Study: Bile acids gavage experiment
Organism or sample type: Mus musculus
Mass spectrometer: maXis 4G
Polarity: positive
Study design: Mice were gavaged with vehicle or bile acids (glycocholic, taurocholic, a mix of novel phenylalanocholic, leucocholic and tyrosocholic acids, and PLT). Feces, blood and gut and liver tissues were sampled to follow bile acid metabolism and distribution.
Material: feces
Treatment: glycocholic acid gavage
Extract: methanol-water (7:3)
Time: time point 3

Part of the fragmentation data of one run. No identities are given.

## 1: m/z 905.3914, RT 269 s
+ <5% | 116.0705; 173.0954; 173.1193; 175.0514; 177.0982; 229.1472; 243.1328; 244.1406; 261.1598; 265.1519; 267.1635; 285.1115; 285.1555; 353.0894; 369.1754; 374.2576; 411.0986; 468.2437; 470.1507; 471.3208; 483.2231; 489.3205; 495.2388; 534.2361; 560.2690; 591.2641
++ 5-25% | 903.3869
++++ >60% | 905.3948

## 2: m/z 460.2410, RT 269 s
++ 5-25% | 99.0500; 102.0599; 103.0601; 121.0886; 130.0710; 171.1243; 180.1044; 181.1030; 184.0865; 198.1124; 217.0941; 229.0542; 233.0795; 238.1838; 263.1367; 269.2022; 271.1050; 307.0995; 315.1664; 352.0547; 369.0714; 387.0707; 416.2327; 458.1580
+++ 25-60% | 116.0746; 170.1188; 228.0510
++++ >60% | 120.0857

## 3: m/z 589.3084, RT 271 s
++ 5-25% | 466.2307; 467.2365; 468.2460
+++ 25-60% | 344.1684
++++ >60% | 343.1637

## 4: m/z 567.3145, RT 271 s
+ <5% | 340.1806; 422.3236; 550.3361
++ 5-25% | 96.0509; 116.0768; 131.0512; 136.0782; 137.0656; 175.1161; 177.0523; 191.0802; 215.1038; 225.1569; 234.1450; 244.1315; 261.1203; 262.1278; 278.1193; 310.1711; 322.1647; 339.1722; 350.1457; 470.2683; 471.2656
+++ 25-60% | 312.1754; 565.3657; 567.3145
++++ >60% | 311.1745

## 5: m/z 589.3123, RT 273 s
+ <5% | 177.0627; 184.0751; 301.1843; 587.3264
++ 5-25% | 116.0781; 180.1038; 186.1117; 263.1424; 343.1239; 466.2293; 467.2437; 468.2509; 589.3208
+++ 25-60% | 344.1703
++++ >60% | 343.1652

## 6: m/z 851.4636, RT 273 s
++ 5-25% | 120.0885; 169.0972; 177.0527; 185.1273; 227.1038; 245.1871; 274.1208; 292.1256; 293.2068; 415.2838; 439.1929; 440.2186; 441.1951; 486.2725; 536.2563; 538.2297; 579.2858; 587.2355; 692.3682; 721.3627; 808.0074; 849.4757
+++ 25-60% | 282.1800; 411.2024; 414.2765; 720.3659; 851.4685
++++ >60% | 413.2732

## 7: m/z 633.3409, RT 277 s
+ <5% | 406.2019
++ 5-25% | 116.0734; 229.1589; 265.1339; 378.2113
+++ 25-60% | 377.2050; 405.2020
++++ >60% | 264.1227

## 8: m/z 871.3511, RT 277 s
++ 5-25% | 79.0586; 193.0854; 207.0680; 227.1694; 230.1569; 244.1701; 263.1381; 268.1871; 293.1414; 301.1060; 420.2552; 427.2661; 443.2193; 453.2642; 467.2472; 471.2867; 513.1436; 529.2431; 540.7444; 575.2425; 583.2049; 589.2948; 759.0434; 765.8422; 772.3691; 849.4296; 869.3870
++++ >60% | 871.3534

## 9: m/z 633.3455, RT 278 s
+ <5% | 133.0322; 153.0621; 185.0748; 187.0384; 241.0497; 241.0691; 293.2040; 323.0928; 359.1999; 445.1595; 468.1696; 490.2563
++ 5-25% | 86.1021; 116.0721; 130.0479; 229.1564; 244.1259; 265.1259; 308.0685; 331.1742; 343.1746; 351.0826; 377.2055; 378.2094; 395.1258; 405.1991
++++ >60% | 264.1223

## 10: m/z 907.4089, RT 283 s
++ 5-25% | 107.0924; 147.0486; 185.1291; 203.1356; 208.0707; 244.1261; 281.1525; 312.1916; 327.2057; 353.2379; 369.1591; 374.1279; 396.2413; 398.2141; 421.6743; 459.2505; 533.2365; 538.2680; 540.1777; 554.2276; 562.6863; 594.3546; 618.2849; 631.6950; 673.9118; 707.6719; 905.4005
++++ >60% | 907.4128

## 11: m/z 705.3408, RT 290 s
++ 5-25% | 116.0766; 126.0243; 180.1039; 181.1088; 190.0516; 203.1050; 209.0660; 218.1339; 227.1832; 229.1506; 277.1174; 293.2101; 313.1566; 337.2500; 353.2025; 355.2463; 369.2171; 372.2075; 373.2289; 401.1163; 450.1776; 462.2620; 480.2836; 554.2219; 611.2852
+++ 25-60% | 162.0571; 371.2068
++++ >60% | 208.0604

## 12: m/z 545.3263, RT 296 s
+ <5% | 114.1324; 148.0050; 159.1162; 173.1347; 191.1092; 197.1396; 203.1012; 240.1859; 277.1703; 279.1659; 527.2321
++ 5-25% | 120.0872; 142.1268; 154.1616; 169.1359; 183.1874; 211.1800; 212.1863; 239.1788; 253.1564; 256.2084; 263.1366; 283.1974; 461.2818; 543.3171
+++ 25-60% | 116.0730; 545.3210
++++ >60% | 255.2060

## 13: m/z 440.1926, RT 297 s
+ <5% | 117.0394
++ 5-25% | 178.0579; 308.0774; 325.1037; 351.0808
+++ 25-60% | 145.0312
++++ >60% | 177.0556

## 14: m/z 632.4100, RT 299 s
++ 5-25% | 149.1356; 177.0499; 178.0585; 195.1328; 225.1118; 226.1497; 261.1972; 307.1428; 308.2244; 313.2158; 319.2370; 326.2269; 356.2665; 374.2762; 375.2762; 403.1808; 404.1891; 405.2003; 417.2445; 431.2313; 432.2668; 465.2543; 528.2280; 587.2515; 632.4100
+++ 25-60% | 373.2709
++++ >60% | 355.2611; 431.2711

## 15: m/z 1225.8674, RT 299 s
++ 5-25% | 356.2643; 392.2849; 409.2916; 817.5776; 818.5835
+++ 25-60% | 355.2607; 374.2753; 391.2818
++++ >60% | 373.2714

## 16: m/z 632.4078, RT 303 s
++ 5-25% | 147.1180; 159.1208; 201.1094; 225.1114; 229.1570; 261.1627; 263.1379; 273.1636; 309.1960; 337.2473; 343.2612; 344.2692; 357.2731; 374.2704; 375.2789; 391.2717; 431.2697; 432.2969; 447.2370; 465.2470; 484.2695; 538.2460; 554.2365; 629.3358; 630.3261
+++ 25-60% | 356.2586
++++ >60% | 355.2614; 373.2702

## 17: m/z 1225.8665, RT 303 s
+ <5% | 356.2622; 392.2914
++ 5-25% | 355.2619; 817.5803; 818.5842
+++ 25-60% | 374.2757; 391.2812
++++ >60% | 373.2707

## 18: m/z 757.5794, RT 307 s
++ 5-25% | 177.0524; 344.2518; 362.2837; 365.3115; 381.3011
+++ 25-60% | 380.2963
++++ >60% | 361.2823; 379.2921

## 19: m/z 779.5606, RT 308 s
++ 5-25% | 159.1176; 177.0528; 178.0601; 209.0882; 228.1853; 249.1713; 263.1387; 273.1839; 277.2173; 361.2765; 365.3259; 366.3081; 379.2933; 380.2969; 386.1618; 399.3292; 402.2821; 405.3066; 431.2821; 448.0216; 469.2140; 512.2839; 522.2180; 534.2143; 563.3058; 600.6660; 674.5762
++++ >60% | 401.2767

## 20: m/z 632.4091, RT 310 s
+ <5% | 173.1346; 175.1435; 225.1079; 309.2561; 357.2684; 375.2749; 410.2596; 432.2741; 446.7799; 465.2458; 576.2670; 596.8984; 605.8934; 614.4096; 614.9152; 615.4033; 623.4034; 629.3898
++ 5-25% | 337.2528; 356.2680; 374.2746; 391.2826; 392.2862; 431.2775; 447.2432
+++ 25-60% | 373.2724
++++ >60% | 355.2592; 632.4127

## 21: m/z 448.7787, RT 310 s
+ <5% | 105.0738; 161.1325; 191.1448; 207.1374; 255.2045; 411.2204
++ 5-25% | 95.0931; 147.1223; 159.1188; 195.1369; 337.2527; 356.2657; 373.2730; 374.2796; 428.2674; 429.2314; 430.2338; 437.2701
+++ 25-60% | 355.2594
++++ >60% | 447.2412

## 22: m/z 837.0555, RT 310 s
+ <5% | 373.2724; 633.4150
++ 5-25% | 391.2849; 426.3212; 432.2805; 632.4109; 632.9128
++++ >60% | 431.2760

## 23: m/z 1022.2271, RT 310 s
++ 5-25% | 355.2647; 374.2774; 392.2865; 818.5933; 819.5981
+++ 25-60% | 817.5823
++++ >60% | 373.2721; 391.2846

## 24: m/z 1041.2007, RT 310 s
++ 5-25% | 373.2785; 374.2787; 392.2877; 431.2773; 477.2589; 618.2406; 629.4333; 633.2847; 633.9127; 634.4247; 635.2130; 635.3049; 636.1954; 637.3251; 817.5859; 827.5270; 836.4486; 838.0695; 839.5597; 861.5557; 862.5463
+++ 25-60% | 391.2825; 633.4139; 836.5539; 837.0502; 837.5610
++++ >60% | 632.4065; 632.9172

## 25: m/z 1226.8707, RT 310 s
+ <5% | 409.2992
++ 5-25% | 355.2637; 356.2669; 374.2831; 409.2158; 799.5849; 817.5054; 819.5910
+++ 25-60% | 392.2846; 818.5864
++++ >60% | 373.2725; 391.2809; 817.5801

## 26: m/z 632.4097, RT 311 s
++ 5-25% | 147.1254; 177.0556; 223.1776; 225.1132; 263.1580; 307.2220; 339.1497; 343.1586; 356.2598; 367.1635; 371.2649; 374.2757; 377.1967; 391.2830; 392.2858; 397.7046; 417.2540; 431.2725; 465.2591; 483.2583; 520.2755; 534.2166; 536.2455; 552.2344; 583.2366
+++ 25-60% | 373.2704
++++ >60% | 355.2607; 632.4084

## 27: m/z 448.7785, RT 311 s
+ <5% | 145.0340; 147.0489; 183.1453; 204.1044; 213.1616
++ 5-25% | 95.0899; 105.0755; 145.1041; 147.1206; 159.1148; 161.1317; 179.1394; 195.1402; 199.1495; 215.1817; 216.1101; 319.2315; 337.2506; 338.2509; 356.2698; 373.2749; 391.2735; 411.2175; 428.2652; 446.7750
+++ 25-60% | 355.2614; 429.2287
++++ >60% | 447.2389

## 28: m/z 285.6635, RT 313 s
++ 5-25% | 91.0571; 98.9796; 131.0857; 133.1067; 146.1063; 160.1185; 171.1151; 175.0303; 187.0877; 190.0942; 201.1609; 215.0631; 247.0872; 251.0950; 255.0956
+++ 25-60% | 95.0891; 105.0762; 107.0895; 145.1041; 173.1355; 197.1112; 206.1133; 224.1241; 233.1284; 269.1064; 271.1172
++++ >60% | 159.1205; 215.1211

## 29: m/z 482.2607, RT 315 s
+ <5% | 124.1167; 126.1269; 160.1194; 165.0929; 175.1501
++ 5-25% | 86.1021; 117.0723; 119.0773; 120.0842; 132.0847; 143.0735; 159.1029; 160.0768; 166.0914; 169.1384; 177.1108; 189.1467; 203.1150; 205.1042; 245.1633; 279.1706; 290.1903; 317.2198
+++ 25-60% | 158.0977; 188.1443; 289.1892
++++ >60% | 176.1082

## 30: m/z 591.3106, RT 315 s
++ 5-25% | 133.1033; 134.0979; 147.0382; 167.1101; 177.0587; 177.0943; 180.1008; 201.1624; 208.0641; 247.1710; 257.1630; 301.1056; 303.1721; 335.2354; 343.1552; 345.1270; 347.0597; 395.2161; 405.2688; 414.2672; 415.2682; 429.2364; 431.2774; 466.2579; 484.1194; 591.3063
+++ 25-60% | 183.0270
++++ >60% | 413.2657

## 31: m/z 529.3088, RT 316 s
++ 5-25% | 108.0469; 131.0908; 145.1010; 159.1174; 160.1174; 161.1292; 169.0830; 173.0942; 184.0771; 199.1785; 217.9995; 222.1278; 259.1743; 264.1298; 274.0441; 276.1772; 286.1739; 287.1962; 305.1490; 329.1833; 343.1857; 381.1989; 386.8280; 467.2669; 527.2218
+++ 25-60% | 116.0754; 527.2948
++++ >60% | 529.3118

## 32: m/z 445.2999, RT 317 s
+ <5% | 118.0914; 119.1053; 146.0762; 155.0722; 179.0509; 194.1275; 251.0855; 253.1948; 276.2077; 385.2509; 428.2974; 429.2284
++ 5-25% | 109.1076; 119.0904; 138.0974; 144.0869; 153.1024; 157.1029; 159.1140; 177.0516; 181.0913; 185.1331; 216.1078; 229.0546; 273.1126; 279.1610; 427.2434
++++ >60% | 445.3024

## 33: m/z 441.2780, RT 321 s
++ 5-25% | 92.0633; 95.0794; 105.0749; 119.0950; 121.1037; 135.0799; 135.1216; 147.1064; 159.0723; 159.1195; 175.1105; 189.1293; 196.0671; 199.1551; 223.1682; 235.0915; 240.1440; 241.1853; 243.2087; 253.1023; 263.0782; 271.0846; 306.1913; 318.0865; 322.2780; 349.2293; 393.2164
++++ >60% | 441.2796

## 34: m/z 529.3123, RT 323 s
++ 5-25% | 109.0334; 123.0566; 147.1212; 149.1343; 152.0485; 157.1061; 165.9941; 179.0353; 182.1152; 185.1491; 208.1619; 231.1434; 293.2280; 344.2856; 355.2551; 356.2753; 371.2497; 427.2335; 433.2753; 445.2226; 463.2416; 469.2093; 527.2911; 527.3337
+++ 25-60% | 432.2793; 481.2448; 529.3086
++++ >60% | 431.2743

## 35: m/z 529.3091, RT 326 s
++ 5-25% | 126.1341; 134.1094; 148.1288; 153.0881; 160.1136; 184.0725; 195.1051; 196.1036; 229.1601; 251.1686; 274.1984; 285.3044; 300.1808; 328.1170; 345.1608; 351.2105; 371.1823; 387.1751; 399.2019; 431.2702; 445.2960; 463.2304; 479.2365; 481.2481; 513.3062; 527.3071
+++ 25-60% | 273.1970
++++ >60% | 529.3100

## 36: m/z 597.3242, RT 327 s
++ 5-25% | 116.0740; 147.1226; 199.1516; 208.0620; 209.1338; 211.0977; 227.1395; 227.1789; 228.1043; 229.1560; 239.0911; 241.1885; 305.1820; 319.2446; 323.1754; 324.1728; 335.2353; 338.2548; 351.1721; 352.1671; 463.2648; 464.2711
+++ 25-60% | 180.1030; 210.0932; 256.0956; 337.2516; 462.2695
++++ >60% | 238.0856

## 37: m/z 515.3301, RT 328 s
+ <5% | 104.1097; 136.9257; 143.0779; 148.0067; 149.0887; 180.0789; 188.1569; 203.1412; 208.0574; 209.1343; 222.1595; 352.1919; 388.2078; 394.1167; 395.2134; 415.1635; 415.2477; 429.2426; 431.2599; 512.1342
++ 5-25% | 142.9418; 184.0756; 185.0788; 195.0985; 449.2533; 467.2662; 513.3149
++++ >60% | 515.3329

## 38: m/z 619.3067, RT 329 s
++ 5-25% | 135.1201; 274.1909; 313.1572; 329.0618; 359.2225; 363.1664; 365.2298; 377.2364; 393.2469; 413.2671; 455.9876; 475.9957; 485.2451; 504.2653; 522.2743; 538.2999
+++ 25-60% | 393.9722; 395.2586; 396.2578; 477.9848; 502.2497; 503.2673; 520.2668; 540.0057; 558.0117; 619.3130
++++ >60% | 148.0055; 484.2492

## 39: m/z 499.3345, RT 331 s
+ <5% | 93.0749; 107.0918; 125.0936; 130.0617; 147.1162; 162.0559; 175.1561; 190.1342; 191.0583; 200.1423; 203.1065; 208.0717; 227.1830; 319.2406; 324.2110; 340.2634; 353.2042; 402.0286; 413.2165; 414.2604; 416.2431; 481.2456
++ 5-25% | 126.0259; 209.1129; 313.2076; 413.2652; 497.3235
++++ >60% | 499.3347

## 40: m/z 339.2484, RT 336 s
+ <5% | 96.0840; 136.1177; 241.0538; 243.0766
++ 5-25% | 120.0863; 121.0908; 138.0944; 162.0930; 181.1072; 196.0632; 198.0838; 204.0346; 206.0499; 214.0769; 222.0451; 224.0602; 258.0642; 331.1303
+++ 25-60% | 240.0538; 242.0681
++++ >60% | 180.1025

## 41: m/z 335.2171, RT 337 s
+ <5% | 121.1008; 133.1071; 180.0418; 182.0557; 196.0700; 222.0389
++ 5-25% | 124.0790; 138.0916; 162.0961; 181.1077; 204.0405; 206.0487; 214.0738; 224.0605; 240.0533; 241.0600; 258.0670; 329.1127
+++ 25-60% | 242.0697
++++ >60% | 180.1037

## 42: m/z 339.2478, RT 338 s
+ <5% | 108.0907; 110.1032; 205.0314; 241.0654
++ 5-25% | 120.0831; 121.0889; 135.1034; 138.0908; 162.0951; 181.1044; 196.0605; 204.0317; 206.0489; 214.0741; 222.0416; 224.0617; 258.0673; 329.1132; 339.2525
+++ 25-60% | 240.0567; 242.0712
++++ >60% | 180.1026

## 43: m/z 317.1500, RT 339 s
+ <5% | 133.1074; 137.0985; 147.1183; 196.0656
++ 5-25% | 95.0901; 120.0852; 121.0959; 124.0775; 138.0932; 162.0958; 181.1070; 204.0366; 206.0504; 222.0430; 224.0600; 258.0673
+++ 25-60% | 240.0540; 242.0701
++++ >60% | 180.1030

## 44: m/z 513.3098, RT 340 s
+ <5% | 139.1099; 175.1502; 181.1050; 258.1510; 447.2446
++ 5-25% | 135.1202; 209.1163; 285.1613; 327.1860; 329.1169; 337.1962; 347.1237; 357.2873; 365.1384; 367.1519; 367.1818; 413.2055; 414.2071; 427.2395; 429.2293; 431.2439; 465.2545; 510.2549; 511.2500; 511.3007
+++ 25-60% | 180.1044; 225.1067
++++ >60% | 513.3152

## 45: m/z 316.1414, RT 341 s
+ <5% | 131.0692; 135.0865; 146.9812; 177.1662; 241.0670
++ 5-25% | 94.0753; 95.0884; 101.0666; 120.0817; 121.1074; 123.0775; 124.0782; 133.1063; 137.1006; 138.0948; 164.1245; 177.1315; 181.1119; 186.1476; 203.1808; 216.0857; 224.0546; 240.0568; 242.0694; 249.1791; 258.0646; 263.2004
++++ >60% | 180.1034

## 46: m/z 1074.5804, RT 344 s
+ <5% | 297.2472; 328.2199; 718.4052; 959.5184; 960.5248
++ 5-25% | 245.1360; 263.1366; 357.2145; 462.2018; 569.3349; 577.3043; 578.2974; 716.4050; 831.4629; 832.4539
++++ >60% | 244.1280

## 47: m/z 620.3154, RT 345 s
++ 5-25% | 148.0060; 196.0496; 202.0856; 231.0504; 252.1643; 296.1811; 313.1492; 314.1567; 315.1636; 327.1714; 386.1356; 393.9684; 395.2575; 413.2480; 413.9766; 415.9745; 475.9921; 477.9838; 485.2496; 502.2542; 503.2614; 520.2717; 558.0093; 618.3396
+++ 25-60% | 484.2471; 540.0035; 620.3187
++++ >60% | 230.0423

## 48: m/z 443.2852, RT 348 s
++ 5-25% | 93.0748; 98.9839; 99.0464; 105.0768; 111.0656; 123.0839; 125.1382; 131.0893; 133.1084; 135.0776; 149.0961; 149.1325; 153.1023; 163.1113; 178.1688; 211.0167; 215.1904; 231.0927; 232.1386; 233.1899; 235.1007; 335.1857; 353.1943; 371.2120; 372.2091; 381.3076; 399.2259
++++ >60% | 443.2855

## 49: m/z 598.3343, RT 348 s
+ <5% | 133.1036; 279.1386
++ 5-25% | 123.0848; 126.0241; 145.1038; 163.0580; 181.1068; 190.0495; 191.0552; 199.1459; 209.1301; 242.1966; 291.2002; 299.1377; 303.1665; 304.1693; 305.1705; 319.2395; 338.2503; 354.1700; 372.2035; 463.2650; 480.2781
+++ 25-60% | 208.0619; 337.2479; 462.2674
++++ >60% | 162.0563; 180.1033

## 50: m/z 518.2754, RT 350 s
+ <5% | 433.2437; 469.2728
++ 5-25% | 395.2292; 396.2314; 414.2416; 432.2471; 450.2586; 454.2570; 468.2724; 495.2642; 515.3281
+++ 25-60% | 413.2341; 467.2675
++++ >60% | 431.2456; 449.2549

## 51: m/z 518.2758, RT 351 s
++ 5-25% | 87.0470; 108.0917; 133.1039; 135.1193; 142.9428; 147.1175; 180.0937; 187.1486; 195.1187; 354.1957; 395.2214; 395.2661; 414.2335; 431.1904; 432.2486; 447.2396; 450.2645; 465.2392; 466.2671; 468.2686; 477.2434; 495.2603; 515.3389; 516.3359
+++ 25-60% | 467.2656
++++ >60% | 413.2366; 431.2424; 449.2517
